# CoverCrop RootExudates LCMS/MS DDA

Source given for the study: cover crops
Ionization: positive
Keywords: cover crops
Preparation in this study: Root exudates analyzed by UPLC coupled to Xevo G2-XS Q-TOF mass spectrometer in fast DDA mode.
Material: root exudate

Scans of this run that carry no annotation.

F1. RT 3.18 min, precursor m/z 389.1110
- TOP (> 50 %): 160.0429
- HIGH (15–50 %): 168.0672
- MID (4–15 %): 84.0457 113.0592 114.0351 114.0422 130.0477 131.0172 139.0758 142.0298 148.0462 156.0642 242.0873
- LOW (≤ 4 %): 97.0665 113.0674 122.0261 130.0561 142.0375 161.0483 200.0750 234.0448 371.1292

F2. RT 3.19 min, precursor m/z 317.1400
- TOP (> 50 %): 194.1184 254.1404
- HIGH (15–50 %): 93.0754 121.1045 166.1232 210.1508 212.1290 300.1569
- MID (4–15 %): 91.0559 120.0680 120.0845 132.0864 141.1031 142.0943 148.1119 160.1129 190.1190 199.1359 214.1199 236.1242 236.1407 300.2010

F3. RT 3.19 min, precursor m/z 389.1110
- TOP (> 50 %): 160.0428
- HIGH (15–50 %): 114.0395 168.0670
- MID (4–15 %): 84.0463 113.0589 113.0652 130.0508 131.0179 139.0747 142.0306 148.0439 161.0469 188.0376 242.0875
- LOW (≤ 4 %): 102.0395 122.0291 122.0623 129.0396 140.0702 156.0667 200.0740 234.0488

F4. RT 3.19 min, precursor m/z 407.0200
- TOP (> 50 %): 175.0642 361.0439
- HIGH (15–50 %): 129.1022
- MID (4–15 %): 86.0955 120.0840 121.1111 123.0787 130.0538 133.0509 133.0595 174.1021 210.1620 236.1196 261.1581 329.1578 334.2029 362.0441 389.1850 389.2172 390.1810 390.1944 391.1967

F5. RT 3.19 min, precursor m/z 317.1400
- TOP (> 50 %): 194.1191 254.1380 300.1601
- HIGH (15–50 %): 83.0841 91.0542 112.1132 114.0575 122.1025 159.1138 161.1125 166.1219 172.1219 210.1509 212.1339 218.0932 236.1309 256.1754 258.1815 260.1420 274.0927 282.1519 300.1842

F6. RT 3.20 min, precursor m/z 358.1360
- TOP (> 50 %): 217.1452
- HIGH (15–50 %): 155.0124
- MID (4–15 %): 97.0621 97.0703 97.1037 98.9830 98.9896 100.1118 108.0791 111.0793 112.1080 114.0581 125.0963 167.0713 178.1273 185.0794 186.1502 212.1302 218.1517 258.1308 258.1466 341.2496

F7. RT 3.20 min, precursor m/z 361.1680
- TOP (> 50 %): 130.0501 208.0625 212.1292
- HIGH (15–50 %): 100.1127 130.0580 136.0757 162.0562 164.0720 168.1409
- MID (4–15 %): 81.0377 84.0445 86.0631 97.0285 97.0637 164.0829 180.0639 182.0815 198.0753 213.1312 213.1412 226.0692 344.1829

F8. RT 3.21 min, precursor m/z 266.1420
- TOP (> 50 %): 110.0999 185.0942 192.1745
- HIGH (15–50 %): 83.0608 107.0838 121.0654 123.0833 125.0717 136.0852 150.0957 152.1469 174.1281 189.1384 206.1642 220.1785 248.1624 248.1722 249.1560
- MID (4–15 %): 107.0646 120.0814 148.1135 202.1258

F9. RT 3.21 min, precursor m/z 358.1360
- TOP (> 50 %): 217.1451
- HIGH (15–50 %): 107.0847 109.0706 110.0962 111.0854 114.0585 125.0991 130.0509 130.0596 135.0820 139.0748 146.1014 155.0107 167.0724 183.1148 185.0784 212.1270 240.1248 258.1375
- MID (4–15 %): 98.9904 146.0926 163.0764

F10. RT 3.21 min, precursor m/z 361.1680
- TOP (> 50 %): 130.0495 208.0626 212.1290
- HIGH (15–50 %): 81.0331 100.1133 130.0563 164.0692 164.0798 168.1369 182.0829 213.1286 226.0751
- MID (4–15 %): 83.0870 84.0444 97.0647 112.1106 122.0598 144.0653 162.0544 174.1269 262.1881 344.1927

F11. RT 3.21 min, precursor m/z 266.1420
- TOP (> 50 %): 110.1011 152.1441 185.0919 189.1407 206.1564 248.1661
- HIGH (15–50 %): 83.0560 83.0637 91.0539 95.0611 107.0646 108.0830 110.0945 112.1156 120.0751 125.0786 184.1335 192.1793 202.1222 207.1515 208.1703 249.1579

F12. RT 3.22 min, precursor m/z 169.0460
- TOP (> 50 %): 115.0546
- HIGH (15–50 %): 142.0664
- MID (4–15 %): 116.0557
- LOW (≤ 4 %): 116.0638 140.0489 141.0573 167.0614

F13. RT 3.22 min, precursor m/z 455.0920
- TOP (> 50 %): 329.0848
- HIGH (15–50 %): 267.0846 311.0755 393.1162 395.0960
- MID (4–15 %): 149.0217 185.0383 185.0464 330.0932 353.0824 394.1217
- LOW (≤ 4 %): 269.0706 312.0757 396.0930 396.1107 437.1071

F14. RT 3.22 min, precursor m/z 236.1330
- TOP (> 50 %): 109.0758 162.1284
- HIGH (15–50 %): 121.0875 155.0879 160.1105 164.1067 218.1560
- MID (4–15 %): 91.0532 108.0819 110.1033 122.0980 134.1019 135.0993 146.0964 147.1066 150.0916 154.0878 154.0973 163.1272 174.1294 176.1055 200.1434

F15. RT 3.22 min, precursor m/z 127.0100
- TOP (> 50 %): 78.0490 102.0460 109.0325
- HIGH (15–50 %): 74.0132 80.0475 82.0716 97.0296 109.0251 109.0738
- MID (4–15 %): 52.9928 53.0389 68.9969 70.0642 70.0693 71.0122 75.0242 81.0360 83.0135 85.0051 86.0176 95.0633 110.0325

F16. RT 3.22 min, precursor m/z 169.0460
- TOP (> 50 %): 115.0544
- MID (4–15 %): 116.0568 142.0657
- LOW (≤ 4 %): 116.0652 140.0496 141.0604 143.0708 167.0594

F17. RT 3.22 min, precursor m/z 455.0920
- TOP (> 50 %): 329.0839
- HIGH (15–50 %): 149.0208 311.0750 393.1165 395.0966
- MID (4–15 %): 185.0427 267.0844 269.0660 330.0908 353.0848 394.1166 396.1028
- LOW (≤ 4 %): 293.0612 437.1108 437.2140 438.2354

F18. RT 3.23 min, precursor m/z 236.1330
- TOP (> 50 %): 109.0760 162.1298 218.1569
- HIGH (15–50 %): 98.0996 108.0827 109.0822 121.0879 122.0983 135.0755 138.0946 148.1107 150.0947 154.0878 155.0804 160.1134 162.1241 176.1133 176.1410 191.1527 192.1446 218.1254 219.1491

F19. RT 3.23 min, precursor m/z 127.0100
- TOP (> 50 %): 102.0470 109.0303
- HIGH (15–50 %): 87.0212 102.0561
- MID (4–15 %): 50.0154 53.0406 67.0412 68.0220 74.0188 79.0573 81.0342 83.0081 83.0119 83.0784 86.0135 86.0181 89.0405 96.0699 119.0663

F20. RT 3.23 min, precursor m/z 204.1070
- TOP (> 50 %): 160.1120 162.1280
- HIGH (15–50 %): 121.0877 145.0895 146.0948 147.1013 148.1018 161.1171 163.1245
- MID (4–15 %): 95.0613 109.0759 117.0685 120.0831 122.0925 130.0667 131.0826 134.0924 146.1057 147.0923 147.1077 148.1139 158.0946

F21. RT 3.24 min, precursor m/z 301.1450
- TOP (> 50 %): 95.0866 123.0827
- HIGH (15–50 %): 79.0559 81.0700 91.0539 96.0924 110.0649 112.1143 114.0559 130.0594 132.0836 133.0707 136.0789 182.1181 220.1095 255.1533 284.1640
- MID (4–15 %): 127.0736 128.0705 142.0582 145.0740 285.1364

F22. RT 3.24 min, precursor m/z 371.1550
- TOP (> 50 %): 111.0442 128.0723 137.0628 145.0629 149.1003 166.1691 177.1326 210.1473 270.1404
- HIGH (15–50 %): 112.1124 135.0836 137.0921 139.0753 140.1149 144.0674 163.0730 165.0925 179.1160 195.1421 209.1779 229.1394 234.1306

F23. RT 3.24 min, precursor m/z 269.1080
- TOP (> 50 %): 105.0367 108.0871 112.1124 177.0948
- HIGH (15–50 %): 91.0568 109.0747 112.0789 112.1011 121.0661 121.0780 121.0985 124.0581 128.0344 132.0705 138.0974 139.0868 181.0987 223.0959 251.1354 251.1468 252.1243 252.1483

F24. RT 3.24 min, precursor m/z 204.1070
- TOP (> 50 %): 146.0980 160.1134 162.1273
- HIGH (15–50 %): 120.0792 147.1023 161.1124 162.1348 163.1249
- MID (4–15 %): 105.0741 117.0665 121.0885 129.0671 131.0742 144.0830 145.0874 158.0962 159.1078 161.1236 163.1374 172.1134 186.1284 188.1079

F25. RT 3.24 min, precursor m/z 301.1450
- TOP (> 50 %): 95.0879 123.0823
- HIGH (15–50 %): 93.0725 112.1149 113.1220 130.0480 182.1163 200.1262 284.1846
- MID (4–15 %): 81.0711 99.0790 105.0710 122.0994 131.1016 132.0859 145.0973 160.0836 162.0888 174.1315 212.1429 242.1315 256.1366

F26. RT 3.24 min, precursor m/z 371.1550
- TOP (> 50 %): 111.0511 145.0630 210.1494 353.2283
- HIGH (15–50 %): 84.0452 105.0696 109.0680 112.0771 112.1135 114.0588 123.0811 137.0967 151.0761 182.1535 196.1264 211.1564 224.1283 239.1489 252.1434 283.1506 326.1480 353.1871

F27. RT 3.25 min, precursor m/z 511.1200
- TOP (> 50 %): 317.0845
- MID (4–15 %): 217.0493 318.0915 379.0990
- LOW (≤ 4 %): 84.0524 133.0481 159.0718 177.0976 185.0497 200.0481 242.1283 281.0995 283.1416 299.0724 312.1565 323.1715 380.1022 380.1199 381.0868 465.2221

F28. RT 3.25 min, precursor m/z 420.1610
- TOP (> 50 %): 91.0532 91.0601 97.0275 115.0386 145.0490
- HIGH (15–50 %): 70.0687 73.0286 85.0294 85.0333 97.0350 112.1133 127.0385 129.0682 133.0460 133.0512 133.0597 133.0658 145.0609 163.0640 191.0994 260.1353 402.2824

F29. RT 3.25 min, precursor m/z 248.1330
- TOP (> 50 %): 120.0827 121.0896 166.0864 188.1424
- HIGH (15–50 %): 122.1000 134.0939 134.1019 135.1060 146.0960 148.1155 158.0961 159.1076 160.1142 174.1282 188.1510 202.1569 202.1685 205.1471 206.1537 230.1588
- MID (4–15 %): 148.0746 189.1518

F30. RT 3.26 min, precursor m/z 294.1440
- TOP (> 50 %): 195.0768
- HIGH (15–50 %): 194.0935 212.1040
- MID (4–15 %): 66.0397 91.0529 109.1007 120.0802 122.0912 123.0886 150.0994 155.1061 160.1104 162.1246 164.1062 166.0976 168.1179 248.1554 251.1550 276.1754 277.1528 277.1850 278.1607

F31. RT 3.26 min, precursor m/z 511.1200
- TOP (> 50 %): 317.0851
- MID (4–15 %): 114.0546 173.0517 175.1287 185.0490 189.0904 217.0482 222.0869 225.0513 227.0571 282.1451 311.1688 318.0922 319.0878 379.1172 394.9827 404.1592 422.1759 450.2036 468.2448
- LOW (≤ 4 %): 167.0412 175.1129

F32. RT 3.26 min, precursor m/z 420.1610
- TOP (> 50 %): 85.0293 91.0544 133.0508 145.0538
- HIGH (15–50 %): 69.0341 73.0282 97.0271 97.0339 115.0369 115.0450 123.0831 127.0395 132.0677 133.0633
- MID (4–15 %): 134.0835 135.0800 137.0976 157.0645 241.0728 280.1778 402.2298 403.2289

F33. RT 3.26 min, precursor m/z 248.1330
- TOP (> 50 %): 166.0884 188.1443
- HIGH (15–50 %): 120.0848 121.0854 134.0966 135.1069 148.0776 148.1129 160.1129 205.1488
- MID (4–15 %): 120.0774 121.0945 122.0950 135.0975 146.0977 158.0956 162.1272 186.1338 190.1197 202.1602 205.1583 230.1581

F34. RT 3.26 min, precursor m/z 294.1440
- TOP (> 50 %): 195.0760
- HIGH (15–50 %): 122.0961 123.0926 155.1126 164.1061 212.1065 276.1643 277.1579
- MID (4–15 %): 91.0519 120.0818 160.1147 166.0941 175.1093 178.1237 194.0946 196.0813 202.1607 212.0982 212.1410 230.1536 248.1664 277.1882

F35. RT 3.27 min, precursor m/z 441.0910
- TOP (> 50 %): 70.0641 114.0554 123.0841 131.0841 135.0793 168.1104 177.0900 193.0938 219.0565 343.2046
- HIGH (15–50 %): 144.0667 173.1097 177.0803 210.1028 212.1137 218.1213 282.1423 328.1461 367.1592 424.1984 424.2425 424.2726

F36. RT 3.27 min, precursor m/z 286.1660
- TOP (> 50 %): 112.1135
- HIGH (15–50 %): 104.1103 114.0570 147.0824 165.0912
- MID (4–15 %): 70.0651 83.0497 83.0842 91.0551 97.0654 105.0700 111.0834 120.0853 121.0884 123.0861 127.0741 135.0869 168.1025 173.1011 173.1170 176.1071 205.1351

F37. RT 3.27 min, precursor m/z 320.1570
- TOP (> 50 %): 263.1462 302.1780
- HIGH (15–50 %): 95.0877 108.0792 114.0583 120.0850 134.0960 147.0814 148.1130 159.0865 160.1100 162.1375 173.1102 174.1251 175.0909 176.1052 193.0971 204.1062 244.1812 260.1664 260.1840 264.1422

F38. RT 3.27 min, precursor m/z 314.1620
- TOP (> 50 %): 112.1123
- HIGH (15–50 %): 84.0417 85.0668 91.0616 93.0702 103.0601 107.0801 111.0820 114.0562 118.0499 122.0934 126.1014 128.0770 137.0636 139.1078 151.0791 155.0678 160.0710 165.0932 243.1488 252.1815 296.1695

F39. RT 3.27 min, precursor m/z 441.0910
- TOP (> 50 %): 177.0912 247.0692 405.2471 423.2288 424.2325
- HIGH (15–50 %): 108.0870 112.1142 114.0563 114.0620 115.0834 117.0733 123.0852 126.1314 130.0502 167.1039 175.1233 177.0810 184.0760 242.1246 256.1706 263.1081 423.2115

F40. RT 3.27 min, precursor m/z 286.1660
- TOP (> 50 %): 112.1112 112.1194
- HIGH (15–50 %): 68.0496 79.0519 97.0665 109.0611 114.0550 121.0981 122.0925 123.0824 123.0911 130.0524 130.0870 131.0516 134.0962 136.0836 151.0849 152.0869 192.1864 228.1530 240.1070 245.1015

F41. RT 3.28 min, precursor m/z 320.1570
- TOP (> 50 %): 263.1436 302.1735 303.1856
- HIGH (15–50 %): 114.0565 122.0937 134.0965 134.1084 136.0776 148.0836 148.1090 159.0934 160.1101 164.1077 173.1184 175.0919 176.1037 188.1102 198.1269 239.1533 261.1293 274.1889 320.1605

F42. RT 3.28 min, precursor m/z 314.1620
- TOP (> 50 %): 112.1131 139.0756
- HIGH (15–50 %): 97.0644 98.0611 105.0750 110.0989 121.1004 123.0789 135.0923 137.0997 139.0846 139.1137 142.0612 145.0861 148.1105 159.0759 159.1072 162.0915 199.1240 236.0990 268.0465 278.1923

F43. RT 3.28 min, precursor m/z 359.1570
- TOP (> 50 %): 97.0689 111.0829 167.0703
- HIGH (15–50 %): 93.0685 102.0589 107.0842 114.0563 123.0814 126.0656 129.0568 130.0517 135.0840 135.0900 135.1159 145.0611 153.0895 163.0751 185.0804 213.1318 258.1353 260.2286 314.1888

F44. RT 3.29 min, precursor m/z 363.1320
- TOP (> 50 %): 305.1587
- HIGH (15–50 %): 91.0551 319.1411 346.2007
- MID (4–15 %): 135.0972 192.1051 204.1524 231.0168 232.1369 234.1426 245.1473 258.1045 261.1314 278.1602 291.1786 306.1538 306.1665 319.2517 328.1517 328.1873 345.1878 346.1763

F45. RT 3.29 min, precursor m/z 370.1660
- TOP (> 50 %): 210.1497
- HIGH (15–50 %): 128.0722
- MID (4–15 %): 95.0878 100.1137 111.0468 123.0807 126.1011 140.0706 147.0814 182.1505 182.1608 209.1656 227.1760 227.1870 244.2034 308.1951 317.1565 334.1819 335.1729 352.1861 352.2017 353.1786

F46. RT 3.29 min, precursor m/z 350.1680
- TOP (> 50 %): 123.0809 135.0852 149.1042 304.1931 332.1779 332.1940 333.2014
- HIGH (15–50 %): 91.0577 109.0723 112.0778 121.0925 137.0867 148.0929 148.1105 149.0924 161.0949 162.1042 164.1094 180.1549 206.1225 231.0285 290.1521

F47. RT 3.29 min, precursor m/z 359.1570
- TOP (> 50 %): 97.0658 111.0780 123.0834 135.0821 167.0722 185.0856 240.1223 242.1542 258.1339
- HIGH (15–50 %): 100.1116 107.0887 111.0855 121.0652 125.0572 130.0516 153.0915 194.1203 212.1256 213.1294 213.1447 230.1587 233.1289

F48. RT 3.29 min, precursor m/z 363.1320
- TOP (> 50 %): 305.1591
- MID (4–15 %): 91.0537 91.0590 173.1070 248.1279 261.1324 275.1101 306.1588 306.1744 319.1310 319.1428 346.2018
- LOW (≤ 4 %): 97.0629 105.0443 114.0545 122.0958 123.0775 139.0813 148.1003 179.1183 221.0235 251.1506

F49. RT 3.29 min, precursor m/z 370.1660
- TOP (> 50 %): 210.1488
- HIGH (15–50 %): 182.1547
- MID (4–15 %): 100.1141 111.0428 112.1151 114.0533 118.0547 125.0962 128.0748 140.0790 145.0620 209.1651 210.1179 211.0902 227.1777 237.1574 244.2023 246.1657 335.1666 352.1868 353.1749 353.2119

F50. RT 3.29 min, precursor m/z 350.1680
- TOP (> 50 %): 120.0827 123.0835 135.0864 136.0768 332.1903 350.1684
- HIGH (15–50 %): 133.0988 148.1138 150.0983 176.1048 179.1197 199.0754 203.1086 222.1126 234.1494 247.1465 259.1925 260.1627 261.2009 314.1766 332.2206 333.1841

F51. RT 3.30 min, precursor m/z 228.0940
- TOP (> 50 %): 112.1136 128.0357
- HIGH (15–50 %): 72.0474 82.0281 83.0871 100.0389 123.0805
- MID (4–15 %): 79.0519 84.0455 93.0710 110.0274 120.0859 123.0886 130.0483 132.0854 147.1009 169.0882 172.1132 183.0924 184.1144 186.1299 200.1462

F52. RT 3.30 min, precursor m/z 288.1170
- TOP (> 50 %): 114.0561
- MID (4–15 %): 68.0506 110.0596 115.0596 123.0786 123.0860 128.0735 174.0764 186.1256 230.1194 272.1307
- LOW (≤ 4 %): 109.0680 110.0668 158.0993 160.9914 173.1010 174.0899 174.1327 184.1252 185.0798 206.1263 224.1478

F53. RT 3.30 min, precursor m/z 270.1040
- TOP (> 50 %): 123.0815
- HIGH (15–50 %): 109.0656 115.0819 206.1214
- MID (4–15 %): 77.0383 79.0556 81.0701 95.0866 105.0330 106.0430 109.0742 112.1126 112.1193 115.0753 119.0867 120.0844 126.0901 144.0748 150.0938 160.1132 164.1070 253.2033

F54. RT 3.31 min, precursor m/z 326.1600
- TOP (> 50 %): 111.0817 112.1124 123.0815 237.1598 281.1525 308.1804
- HIGH (15–50 %): 91.0538 109.0646 121.0987 136.0757 144.0672 153.0923 179.1216 180.1025 182.0488 194.1194 208.0387 208.1378 223.1090 255.1701 308.2224 326.1642

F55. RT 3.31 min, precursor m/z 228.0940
- TOP (> 50 %): 128.0344
- HIGH (15–50 %): 82.0292 83.0896 107.0945 109.0649 112.1097 112.1174 123.0861
- MID (4–15 %): 81.0731 84.0457 100.0395 120.0803 126.0671 130.0485 130.0865 131.0734 135.0834 136.1095 145.0903 182.0962 183.0953 200.1100

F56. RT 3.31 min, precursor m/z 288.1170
- TOP (> 50 %): 114.0556
- HIGH (15–50 %): 123.0813 174.0784
- MID (4–15 %): 68.0507 110.0612 128.0725 186.1241 186.1317 226.1248 230.1203 242.1461 272.1254
- LOW (≤ 4 %): 68.0564 82.0653 129.0776 144.0762 160.9930 174.1294 200.1432 217.1457 243.1490 270.1713

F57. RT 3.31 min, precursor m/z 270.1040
- TOP (> 50 %): 123.0803
- HIGH (15–50 %): 81.0688 109.0641 115.0771
- MID (4–15 %): 79.0624 84.0444 95.0879 97.0637 98.9767 105.0348 109.1039 121.0938 124.0850 136.1116 137.1013 146.0615 148.0812 156.1425 168.1018 178.1259 212.1440 252.1661

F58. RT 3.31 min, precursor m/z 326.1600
- TOP (> 50 %): 112.1152 123.0800 182.0517 223.1175
- HIGH (15–50 %): 89.0596 111.0803 124.0808 133.1012 134.1006 135.1196 138.0943 153.0936 162.1296 163.0858 175.0842 177.1088 208.0281 208.1306 223.1005 226.1045 281.1433 281.1595

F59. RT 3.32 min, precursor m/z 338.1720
- TOP (> 50 %): 112.1123 123.0815 137.0600 220.1347 265.1534 302.2139 320.1827 321.2183 338.1737
- HIGH (15–50 %): 112.1231 123.0923 135.0797 135.0866 149.0306 152.0798 164.1064 169.0935 204.1407 208.1354 277.1981 292.1773 320.2013

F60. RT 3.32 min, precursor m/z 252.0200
- TOP (> 50 %): 91.0546
- HIGH (15–50 %): 88.0384 95.0621 121.0872 152.1106
- MID (4–15 %): 83.0869 92.0603 97.0771 105.0715 108.0806 109.0788 123.0836 123.0926 125.0793 133.1027 134.0939 135.0882 148.1162 149.1003 153.1046 177.1030 190.1274

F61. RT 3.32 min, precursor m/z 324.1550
- TOP (> 50 %): 130.0495
- HIGH (15–50 %): 83.0628 105.0766 121.0911 123.0812 156.1045 162.1305 199.1095 212.1280 212.1361 218.1641 225.0917 242.1119 264.1895 266.1445 267.1792 278.1799 306.1561 306.1996 306.2135 307.1621 307.2012

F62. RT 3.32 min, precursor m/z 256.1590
- TOP (> 50 %): 112.1127
- HIGH (15–50 %): 77.0401 82.0683 83.0863 85.0609 95.0862 96.0589 108.0508 109.0647 112.1217 115.0548 122.0991 133.1027 145.0983 154.0827 163.1388 174.0961 186.0981 198.1229 228.2411 239.1538 241.1128

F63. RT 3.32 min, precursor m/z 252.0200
- TOP (> 50 %): 91.0527 91.0581 123.0889
- HIGH (15–50 %): 83.0914 88.0464 106.0676 107.0672 119.0893 123.0688 123.0783 123.0971 133.0992 135.0911 138.0931 153.1009 160.1099 170.1191 192.1573 194.1149 206.0786 206.1547 234.1911
